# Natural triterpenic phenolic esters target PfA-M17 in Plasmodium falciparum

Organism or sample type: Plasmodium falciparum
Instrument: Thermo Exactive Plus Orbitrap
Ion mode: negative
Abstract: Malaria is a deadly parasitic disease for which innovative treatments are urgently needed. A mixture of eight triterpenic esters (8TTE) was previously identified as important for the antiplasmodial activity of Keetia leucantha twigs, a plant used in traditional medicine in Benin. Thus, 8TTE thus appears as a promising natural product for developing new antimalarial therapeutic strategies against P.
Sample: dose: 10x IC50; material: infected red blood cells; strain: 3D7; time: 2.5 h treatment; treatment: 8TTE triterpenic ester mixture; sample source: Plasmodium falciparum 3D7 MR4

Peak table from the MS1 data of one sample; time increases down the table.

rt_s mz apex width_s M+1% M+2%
1258 417.288 6.1e5 8 - -
1258 744.554 5.9e5 57 46 -
1258 510.390 5.6e5 6 36 -
1258 305.211 5.1e5 8 - -
1258 512.405 4.5e5 6 - -
1258 637.526 4.5e5 4 - -
1258 459.335 4.4e5 5 - -
1258 566.452 4.3e5 5 - -
1258 539.478 3.3e6 4 33 8
1258 334.238 3.2e6 5 21 -
1258 483.379 1.3e6 6 26 -
1258 624.530 1.1e6 4 36 -
1258 578.489 6.2e5 4 33 -
1258 652.536 4.2e5 6 - -
1258 284.236 4.1e5 3 - -
1259 343.259 2.1e6 7 - -
1259 316.253 1.3e6 10 - -
1259 305.248 8.4e5 10 26 -
1259 262.180 6.2e5 6 - -
1259 315.253 6.0e5 9 - -
1259 431.340 5.1e5 6 - -
1259 330.220 4.7e5 6 - -
1259 833.516 4.3e5 44 - -
1259 511.472 2.0e6 7 33 -
1259 376.261 1.3e6 4 19 -
1259 493.363 6.5e5 17 29 -
1259 596.525 4.6e5 4 - -
1259 429.368 4.5e5 6 - -
1260 455.384 4.4e6 7 29 -
1260 499.374 7.7e5 8 28 -
1260 255.238 4.5e5 11 - -
1261 255.225 7.3e5 8 - -
1261 390.289 5.8e5 6 - -
1261 550.483 7.0e5 6 37 -
1261 475.329 6.3e5 5 - -
1261 512.442 6.2e5 16 35 -
1262 325.183 1.5e6 8 22 -
1262 461.322 6.8e5 8 - -
1262 414.333 4.9e5 7 - -
1262 441.288 4.3e5 7 - -
